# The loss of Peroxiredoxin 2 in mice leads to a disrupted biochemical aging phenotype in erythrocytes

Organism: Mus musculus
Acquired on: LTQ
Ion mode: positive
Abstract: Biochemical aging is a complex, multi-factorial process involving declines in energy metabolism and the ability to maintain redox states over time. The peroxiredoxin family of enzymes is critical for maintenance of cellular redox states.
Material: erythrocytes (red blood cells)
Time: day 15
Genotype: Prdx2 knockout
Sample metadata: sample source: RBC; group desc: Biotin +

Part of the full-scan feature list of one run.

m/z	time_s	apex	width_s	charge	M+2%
799.4	363	1.7e4	3	-	-
870.7	363	1.4e4	2	-	-
105.1	363	1.0e4	7	-	-
433.5	363	1.6e4	3	-	-
592.6	363	1.2e4	3	-	-
129.1	363	4.3e4	8	-	-
717.5	363	3.8e4	6	-	-
207.0	363	3.8e4	3	-	-
133.1	363	3.7e4	3	-	-
834.4	363	3.0e4	2	-	-
362.3	363	1.4e4	2	-	-
350.4	363	9.8e3	4	-	-
205.1	364	5.6e4	3	-	-
887.5	364	2.1e4	2	-	-
331.1	364	1.1e4	2	-	-
421.6	364	2.4e4	3	-	-
743.5	364	1.9e4	2	-	-
823.7	365	2.4e4	2	-	-
742.4	365	2.2e4	4	-	-
984.1	365	1.7e4	4	-	-
436.2	365	1.6e4	2	-	-
845.7	365	1.5e4	7	-	-
264.1	365	1.5e4	4	-	-
999.2	365	1.4e4	2	-	-
837.7	365	1.3e4	3	-	-
134.1	365	1.2e4	3	-	-
386.4	365	1.2e4	2	-	-
130.2	365	4.9e4	9	-	-
888.4	365	3.4e4	4	-	-
890.4	365	1.7e4	5	-	-
533.5	365	1.6e4	5	-	-
666.3	365	1.5e4	6	-	-
818.4	365	5.3e4	3	-	-
896.4	365	4.2e4	5	1	-
148.3	365	3.3e4	6	-	-
848.0	365	3.3e4	2	-	-
831.9	365	2.5e4	2	-	-
897.3	365	2.2e4	2	-	-
774.4	365	1.8e4	3	-	-
406.0	365	1.8e4	3	-	-
521.4	365	1.6e4	2	-	-
284.3	365	1.4e4	4	-	-
882.2	365	1.4e4	6	-	-
885.2	365	1.1e4	2	-	-
449.4	365	1.1e4	3	-	-
131.2	365	1.1e4	5	-	-
473.4	365	1.1e4	6	-	-
465.7	365	1.0e4	3	-	-
326.6	366	6.5e4	6	-	-
218.1	366	4.6e4	22	-	-
894.5	366	4.2e4	3	1	-
824.5	366	2.6e4	2	-	-
861.4	366	2.4e4	2	-	-
528.7	366	2.0e4	2	-	-
691.4	366	1.9e4	2	-	-
701.4	366	1.7e4	3	-	-
437.3	366	1.3e4	4	-	-
469.0	366	1.3e4	4	-	-
582.4	366	1.1e4	4	-	-
348.2	366	1.1e4	8	-	-
871.6	366	1.0e4	4	-	-
812.8	366	4.7e4	4	-	-
328.1	366	4.2e4	2	-	-
445.3	366	3.6e4	7	-	-
898.5	366	3.3e4	5	-	-
820.2	366	3.1e4	7	-	-
846.3	366	2.5e4	4	-	-
322.4	366	2.5e4	5	-	-
695.6	366	2.4e4	4	-	-
438.5	366	2.0e4	2	-	-
502.7	366	2.0e4	3	-	-
343.3	366	1.9e4	5	-	-
250.2	366	1.6e4	6	-	-
238.1	366	1.6e4	7	-	-
467.9	366	1.6e4	9	-	-
366.1	366	1.6e4	2	-	-
734.5	366	1.5e4	10	1	-
369.5	366	1.4e4	4	-	-
629.8	366	1.4e4	3	-	-
346.2	366	1.4e4	4	-	-
479.2	366	1.2e4	4	-	-
924.9	366	1.0e4	2	-	-
570.0	366	9.9e3	2	-	-
330.7	367	6.4e4	5	-	-
646.7	367	3.7e4	3	1	-
217.1	367	3.2e4	8	-	-
336.2	367	3.1e4	2	-	-
893.5	367	2.7e4	10	-	-
682.1	367	2.7e4	4	-	-
542.3	367	2.2e4	7	-	-
415.4	367	2.1e4	5	-	-
849.0	367	2.0e4	8	-	-
556.2	367	2.0e4	2	-	-
852.1	367	1.9e4	5	-	-
269.2	367	1.8e4	6	-	-
290.3	367	1.8e4	4	-	-
538.0	367	1.8e4	4	-	-
860.2	367	1.6e4	4	-	-
681.1	367	1.5e4	2	-	-
482.4	367	1.5e4	3	-	-
610.1	367	1.5e4	2	-	-
900.1	367	1.2e4	3	-	-
914.5	367	1.1e4	4	-	-
900.7	367	1.1e4	6	-	-
118.2	367	1.1e4	6	-	-
726.3	367	9.8e3	4	-	-
826.5	367	6.0e4	1	-	-
332.7	367	3.4e4	7	-	-
747.5	367	3.4e4	4	-	-
836.4	367	3.0e4	5	-	-
819.6	367	3.0e4	3	1	-
393.2	367	2.9e4	2	-	-
320.4	367	2.4e4	4	-	-
305.0	367	2.4e4	4	-	-
850.7	367	2.4e4	5	-	-
428.1	367	2.4e4	3	-	-
334.9	367	2.3e4	3	-	-
782.6	367	2.3e4	6	-	-
832.5	367	2.2e4	4	-	-
344.2	367	1.8e4	6	-	-
841.2	367	1.8e4	4	-	-
263.0	367	1.8e4	9	-	-
502.1	367	1.7e4	4	-	-
288.0	367	1.6e4	7	-	-
921.6	367	1.6e4	3	-	-
780.6	367	1.6e4	5	-	-
292.2	367	1.6e4	8	-	-
315.0	367	1.5e4	4	-	-
496.6	367	1.4e4	3	-	-
499.2	367	1.3e4	4	-	-
379.1	367	1.3e4	3	-	-
340.8	367	1.2e4	3	-	-
365.1	367	1.2e4	2	-	-
381.4	367	1.2e4	3	-	-
775.4	367	1.2e4	4	-	-
510.2	367	1.1e4	4	-	-
452.8	367	9.9e3	4	-	-
825.5	367	6.4e4	2	-	-
752.3	367	4.5e4	6	-	-
753.4	367	3.7e4	4	-	-
323.4	367	3.0e4	7	-	-
332.0	367	2.5e4	14	-	-
887.7	367	2.3e4	4	-	-
387.3	367	2.3e4	3	-	-
318.4	367	1.5e4	5	-	-
839.4	367	1.5e4	4	-	-
868.5	367	1.3e4	6	-	-
463.5	367	1.3e4	6	-	-
773.3	367	1.2e4	5	-	-
684.0	367	1.2e4	4	-	-
364.4	367	1.1e4	3	-	-
328.8	368	6.4e4	8	-	-
431.3	368	6.2e4	6	-	-
827.7	368	6.2e4	2	1	-
824.9	368	5.6e4	5	-	-
830.5	368	5.1e4	6	-	-
776.3	368	5.0e4	4	1	23
360.3	368	5.0e4	17	-	-
801.4	368	3.5e4	6	-	-
294.1	368	3.3e4	3	-	-
425.4	368	2.9e4	7	-	-
874.5	368	2.6e4	6	1	-
771.5	368	2.1e4	8	-	-
866.2	368	2.0e4	3	-	-
375.4	368	1.9e4	5	-	-
414.4	368	1.9e4	4	-	-
517.2	368	1.9e4	6	-	-
345.3	368	1.9e4	6	-	-
713.1	368	1.7e4	4	-	-
319.3	368	1.7e4	5	-	-
800.4	368	1.7e4	4	-	-
850.0	368	1.7e4	5	-	-
443.3	368	1.5e4	5	-	-
446.3	368	1.4e4	6	-	-
737.6	368	1.4e4	2	-	-
732.6	368	1.3e4	3	-	-
128.3	368	1.3e4	7	-	-
698.7	368	1.2e4	4	-	-
437.9	368	1.2e4	4	-	-
329.9	368	4.8e4	8	-	-
322.9	368	3.6e4	6	-	-
659.6	368	3.2e4	2	-	-
435.5	368	3.1e4	5	-	-
317.5	368	2.4e4	3	-	-
398.2	368	2.2e4	12	-	-
270.2	368	2.2e4	5	-	-
886.9	368	2.2e4	2	-	-
833.8	368	1.9e4	6	-	-
377.3	368	1.8e4	4	-	-
490.3	368	1.8e4	4	-	-
260.1	368	1.7e4	4	-	-
376.2	368	1.7e4	3	-	-
357.3	368	1.4e4	4	-	-
790.6	369	4.2e4	6	-	-
637.6	369	3.7e4	3	-	-
297.1	369	3.2e4	4	-	-
414.1	369	2.6e4	9	-	-
846.8	369	2.5e4	4	-	-
720.6	369	2.3e4	3	-	-
501.2	369	2.1e4	5	-	-
